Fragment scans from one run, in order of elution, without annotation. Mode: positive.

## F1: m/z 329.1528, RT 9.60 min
128.9408 91
288.1020 100

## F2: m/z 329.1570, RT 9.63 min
167.1471 12
170.0981 13
215.0567 9
270.2683 9
271.2799 3
283.1619 17
308.9503 15
310.3002 7
329.1569 100

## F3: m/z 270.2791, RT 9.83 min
97.0836 3
270.2784 100

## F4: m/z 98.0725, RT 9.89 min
97.0777 34
98.0692 100

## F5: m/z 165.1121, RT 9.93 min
84.0631 16
107.0609 15
124.0836 17
148.0701 8
148.0888 22
165.1107 100

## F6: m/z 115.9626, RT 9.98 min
115.9609 100

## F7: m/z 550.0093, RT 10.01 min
115.9629 68
184.9447 49
186.0278 41
238.9519 37
246.9191 54
250.9056 50
259.9429 32
320.9137 32
364.7397 50
519.0170 54
526.4857 32
526.9900 100
527.5005 36
543.9626 40

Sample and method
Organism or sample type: Staphylococcus aureus
Instrument: maXis
Extract: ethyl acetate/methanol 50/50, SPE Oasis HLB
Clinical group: atopic dermatitis
Material: bacterial isolate extract
Dataset: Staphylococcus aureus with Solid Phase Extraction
